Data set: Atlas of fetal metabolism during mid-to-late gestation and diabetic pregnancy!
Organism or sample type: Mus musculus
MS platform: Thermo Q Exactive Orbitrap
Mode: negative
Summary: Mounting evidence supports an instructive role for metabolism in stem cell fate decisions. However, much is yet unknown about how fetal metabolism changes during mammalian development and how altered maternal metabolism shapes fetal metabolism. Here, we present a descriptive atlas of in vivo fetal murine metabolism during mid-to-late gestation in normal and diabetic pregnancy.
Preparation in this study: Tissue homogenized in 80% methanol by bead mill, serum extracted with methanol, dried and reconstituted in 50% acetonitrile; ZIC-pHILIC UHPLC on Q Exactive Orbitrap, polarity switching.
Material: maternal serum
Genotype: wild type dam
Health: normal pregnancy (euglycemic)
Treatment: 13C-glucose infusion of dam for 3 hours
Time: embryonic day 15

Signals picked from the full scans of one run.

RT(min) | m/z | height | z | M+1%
7.89 | 291.0455 | 2.1e5 | - | -
7.89 | 321.0405 | 2.0e5 | - | -
7.89 | 163.9979 | 2.0e5 | - | -
7.89 | 493.1139 | 1.5e5 | - | -
7.89 | 292.1424 | 1.2e5 | - | -
7.89 | 147.0476 | 1.0e5 | - | -
7.89 | 228.9892 | 6.0e4 | - | -
7.95 | 957.1473 | 3.9e5 | 1 | 71
7.95 | 605.1405 | 3.7e5 | 1 | 36
7.95 | 146.0442 | 2.8e5 | - | -
7.95 | 291.1146 | 2.5e5 | - | -
7.95 | 808.1056 | 2.5e5 | 2 | 112
7.95 | 163.9796 | 2.3e5 | - | -
7.95 | 647.0812 | 2.3e5 | - | -
7.95 | 313.1246 | 1.8e5 | - | -
7.95 | 313.0107 | 1.7e5 | - | -
7.95 | 330.0951 | 1.5e5 | - | -
7.95 | 314.1118 | 1.5e5 | - | -
7.95 | 292.1377 | 1.2e5 | - | -
7.95 | 110.0074 | 1.2e5 | - | -
7.95 | 665.0695 | 7.7e4 | - | -
7.95 | 86.0225 | 6.1e4 | - | -
8.00 | 328.9482 | 3.7e5 | - | -
8.00 | 291.0151 | 3.4e5 | - | -
8.00 | 504.1240 | 3.3e5 | 1 | 47
8.00 | 163.9819 | 3.0e5 | - | -
8.00 | 78.2630 | 2.8e5 | - | -
8.00 | 155.9710 | 2.4e5 | - | -
8.00 | 495.0392 | 2.3e5 | - | -
8.00 | 164.0404 | 1.8e5 | - | -
8.00 | 76.9684 | 1.6e5 | - | -
8.00 | 800.1167 | 1.5e5 | 2 | 90
8.00 | 153.9970 | 1.3e5 | - | -
8.00 | 156.0336 | 1.1e5 | - | -
8.00 | 212.0639 | 1.0e5 | - | -
8.00 | 156.0075 | 9.2e4 | - | -
8.00 | 156.0492 | 8.7e4 | - | -
8.00 | 228.0225 | 8.0e4 | - | -
8.05 | 248.0172 | 1.9e5 | - | -
8.05 | 253.0304 | 1.3e5 | - | -
